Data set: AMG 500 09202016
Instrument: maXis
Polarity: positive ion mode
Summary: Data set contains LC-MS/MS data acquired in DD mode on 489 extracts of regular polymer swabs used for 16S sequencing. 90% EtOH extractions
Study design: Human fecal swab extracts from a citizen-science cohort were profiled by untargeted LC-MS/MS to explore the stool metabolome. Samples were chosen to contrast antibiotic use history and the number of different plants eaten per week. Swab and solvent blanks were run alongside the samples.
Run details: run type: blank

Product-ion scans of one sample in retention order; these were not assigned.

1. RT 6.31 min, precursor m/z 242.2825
strong (>30%): 242.2820
medium (5-30%): 213.1134 99.1139
weak (<5%): 94.9913

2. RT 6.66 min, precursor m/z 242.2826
strong (>30%): 242.2832
medium (5-30%): 183.1200

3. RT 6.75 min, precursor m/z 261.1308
strong (>30%): 261.1286
medium (5-30%): 135.1121 226.8835 184.9286 259.1159

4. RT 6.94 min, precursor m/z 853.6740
strong (>30%): 853.6741
weak (<5%): 808.0054 312.2975 849.7306 283.2629 284.2697 311.2972 851.5408 87.0443 597.4209 850.7219 239.2271 357.9701 404.7688

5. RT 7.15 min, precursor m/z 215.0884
strong (>30%): 215.0864
medium (5-30%): 172.0734

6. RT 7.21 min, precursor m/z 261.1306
strong (>30%): 261.1285
medium (5-30%): 217.7996 95.0845 139.1064 107.1069

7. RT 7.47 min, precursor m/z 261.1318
strong (>30%): 261.1284
medium (5-30%): 200.0935 130.0441

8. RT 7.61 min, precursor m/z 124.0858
strong (>30%): 124.0842
medium (5-30%): 81.0668

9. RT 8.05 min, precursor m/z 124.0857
strong (>30%): 124.0863
medium (5-30%): 123.0911 124.0672

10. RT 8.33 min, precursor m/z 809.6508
strong (>30%): 809.6477
weak (<5%): 283.2618 284.2743 312.3035 311.2944 108.0871 632.6381 264.2666 117.0899 170.1109 166.1272 233.1711 553.4056 805.6406 103.0785 313.2949 805.5196 584.3950 306.2292 252.2727 302.7104 572.4337 139.1469 526.3934 607.0710 805.6930 255.2373 770.0112 807.5040 369.2867 753.8383 83.0819 736.4728

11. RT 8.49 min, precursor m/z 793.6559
strong (>30%): 793.6537
medium (5-30%): 312.2973 284.2644 283.2631 311.2930 313.3009 285.2683
weak (<5%): 314.3009 117.0906 790.6965 87.0425 175.1328 593.9207 791.9722 160.1070 108.0848 137.9149 155.0390 157.1206 384.7483 177.1042 169.0880 791.5535 133.0902 118.0932 291.2035 305.2806 369.7553 119.0979 285.0859 362.2550 224.1751 284.1989 789.7017 85.0634 149.1265

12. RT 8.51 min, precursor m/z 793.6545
strong (>30%): 793.6537
medium (5-30%): 312.2974 311.2954 283.2620 284.2686 285.2696 313.2998
weak (<5%): 314.3012 309.2791 150.1361 175.1364 95.0845 286.2768 101.0911 791.5327 217.1659 117.0870 338.2208 149.1318 233.1749 146.1093 347.2288 748.5015 173.1436 278.2796 548.3900 166.1268 192.0491 255.2269 327.6803 285.1996 312.3445 125.0565 791.6169 790.7067 143.9655

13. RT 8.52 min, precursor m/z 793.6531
strong (>30%): 793.6537
medium (5-30%): 312.2963 284.2667 283.2616 311.2920 313.3048
weak (<5%): 285.2701 314.3015 302.2320 791.3699 355.2989 790.6854 361.2419 753.9355 467.2349 667.5854 596.5518 159.1385 168.0557 413.1628 108.0817 117.0570 227.1935 778.9329 332.2240 414.3022 655.3615 95.0797 215.1500 702.3136 145.0892 310.3786 762.7716 790.6210

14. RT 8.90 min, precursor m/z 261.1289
strong (>30%): 261.1290
medium (5-30%): 259.1122 205.1306

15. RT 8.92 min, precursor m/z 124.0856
strong (>30%): 124.0845
medium (5-30%): 107.0603

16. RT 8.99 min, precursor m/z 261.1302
strong (>30%): 261.1306
medium (5-30%): 259.1139 181.0839 218.8609

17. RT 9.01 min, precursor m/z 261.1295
strong (>30%): 261.1314
medium (5-30%): 259.1094 243.0019 177.0815
weak (<5%): 136.9543 242.2811

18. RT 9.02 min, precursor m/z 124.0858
strong (>30%): 124.0852
medium (5-30%): 83.0603
weak (<5%): 103.1314

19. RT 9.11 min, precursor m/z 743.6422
strong (>30%): 283.2620 311.2947
medium (5-30%): 312.2998 284.2641
weak (<5%): 283.2211 311.2412 95.0849 85.1008 285.2652 195.1209 283.8072 327.2806 313.3016 139.1097 109.1006 457.3344 360.0577 149.1324 682.6415 184.2028 274.2559

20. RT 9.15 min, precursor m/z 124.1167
strong (>30%): 124.1162
medium (5-30%): 124.0853 123.1207
weak (<5%): 124.4868

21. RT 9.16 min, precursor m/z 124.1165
strong (>30%): 124.1165
weak (<5%): 81.7451

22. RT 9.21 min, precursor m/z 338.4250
strong (>30%): 321.3887 226.2729 111.1048 269.3302
medium (5-30%): 83.1030 109.1262 97.1256 128.1426 297.3715 149.1504 107.1106 303.3651 86.1225 98.1268 149.1667 247.2916 111.1423 177.2070 95.1054 336.3310 123.1483 156.1763 336.2362 149.1140 170.1940 336.2021 240.2869 114.1186 254.3133 139.1389 215.1362 304.3791 86.0821 97.0895 213.2568 322.3976

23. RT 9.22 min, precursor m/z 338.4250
strong (>30%): 321.3932 114.1195 97.1225 109.1276
medium (5-30%): 123.1470 142.1556 205.2440 195.2272 322.3984 170.1976 97.0824 81.0902 163.1881 240.2922 85.1199 89.0793 125.1607 231.2750 128.1384 280.3525 83.1071 268.3344 282.3398 304.3806 336.3365 181.2048 125.1155 100.0991 147.0762 212.2509 241.2907 91.0781 135.1502 111.1114 223.2566 233.2796

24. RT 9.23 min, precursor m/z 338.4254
strong (>30%): 321.3913 83.1062 85.1177 97.1240 336.3421 303.3798 268.3214 198.2264 135.1492
medium (5-30%): 100.1010 121.1316 96.1115 111.1096 91.0748 105.0954 139.1807 177.2060 81.0895 237.2784 212.2529 241.2983 123.1438 155.1836 171.1783 322.3876 167.1873 193.2272 82.0888 114.1182 149.1787 167.2155 239.2954 128.1331 251.2958 283.3514 282.3451

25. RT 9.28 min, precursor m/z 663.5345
strong (>30%): 663.5375 607.4652 495.3258 439.2550 327.1182 551.3949 608.4646
medium (5-30%): 383.1850 496.3303 440.2576 552.4016 328.1251 497.3307 251.0776 147.1331 553.4037
weak (<5%): 384.1908 133.1223 610.4731 329.1269 609.4742 307.1487 107.0921 115.0889 584.6464 121.1156 385.2030 228.2289 440.1604 175.0381 377.3024 519.3023 420.0309 499.7230 89.0659 252.0799

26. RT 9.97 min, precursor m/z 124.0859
strong (>30%): 124.0860
medium (5-30%): 83.0597

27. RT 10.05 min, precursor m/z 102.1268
strong (>30%): 102.1264
medium (5-30%): 101.0679 102.0774

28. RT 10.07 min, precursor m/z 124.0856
strong (>30%): 124.0844
weak (<5%): 97.0757

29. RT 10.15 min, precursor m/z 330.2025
strong (>30%): 207.1216 124.0849 165.1133
medium (5-30%): 83.0604 148.0843 230.1360 326.9063 218.8665 208.1248 231.1255 214.8750 264.9229 149.0877 236.8776 306.7544 90.9774 193.8763 204.9487 227.2024 248.0581
weak (<5%): 105.0285 166.1095 186.8798 125.0869 218.9050 308.8976 220.8803 228.9283 246.9054 272.8696 202.8838 149.0647 207.2156 290.8924 204.8821

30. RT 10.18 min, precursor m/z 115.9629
strong (>30%): 115.9626 74.9368 92.9473
medium (5-30%): 110.9605 102.9428
weak (<5%): 80.0573 100.1167

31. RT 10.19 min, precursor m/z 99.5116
strong (>30%): 97.0090
medium (5-30%): 88.0035 98.0078 85.9459 82.0658
weak (<5%): 87.0036 92.9468

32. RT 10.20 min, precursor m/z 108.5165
strong (>30%): 98.0124 97.0084 107.0157
medium (5-30%): 95.0074 85.0035 96.0089 100.0115 86.0089 85.0488 88.0048 97.9475 85.9441 89.9499

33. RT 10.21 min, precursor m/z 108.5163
strong (>30%): 96.0083 106.0126 97.0115 86.0038
medium (5-30%): 102.9718 85.0071 88.0031 94.0107 98.0109 89.9353 106.9983 99.9471 95.0089 87.0012 103.0192

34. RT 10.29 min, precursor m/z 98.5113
strong (>30%): 87.0037 96.0085
medium (5-30%): 95.0104 97.0090 86.0053 95.0296 90.9480 86.9096 87.0497 92.9610 88.0041
weak (<5%): 96.0781

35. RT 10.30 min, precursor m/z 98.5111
strong (>30%): 96.0091 87.0023
medium (5-30%): 95.0108 90.9462 95.9811 86.0063
weak (<5%): 89.9270

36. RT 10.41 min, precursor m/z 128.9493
strong (>30%): 114.9684 128.9466
medium (5-30%): 124.9635 78.9978 105.0007
weak (<5%): 116.9721

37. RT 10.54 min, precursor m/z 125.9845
strong (>30%): 84.9587
medium (5-30%): 83.9489 120.9791 114.9704

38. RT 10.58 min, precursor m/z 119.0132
strong (>30%): 108.9627 100.9451 94.9433 92.9686 112.9555 104.0151 114.9529
medium (5-30%): 96.9928

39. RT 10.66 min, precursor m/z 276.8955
strong (>30%): 213.9219 231.9316 253.8760 203.9390 201.9248 213.8790
medium (5-30%): 204.9449 226.8918 252.8752 276.8945 180.8917 198.8988 177.8627 195.9102 229.9316 241.8760 195.8923 186.9347 190.8863 191.8818 200.8813 214.9332 168.9211 171.1376 192.9469 234.8673 250.9450 160.9098 211.9261 215.9037 235.9606 236.9323 195.8752 232.9440 151.9757 208.8851

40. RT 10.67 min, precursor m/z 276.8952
strong (>30%): 213.9222 203.9384 253.8790 231.9357 213.8857 169.9292 252.8835 241.8791 254.9458
medium (5-30%): 183.9097 186.9357 141.9555 160.9099 251.8839 236.9322 167.9400 185.9190 177.8625 168.9184 201.9280 272.8693 163.8807 243.8879 177.9364 253.0925 180.8821 228.9001 266.9050 239.8804 255.9431 127.8636 191.0833 205.8688 223.1455 226.8879 191.8774
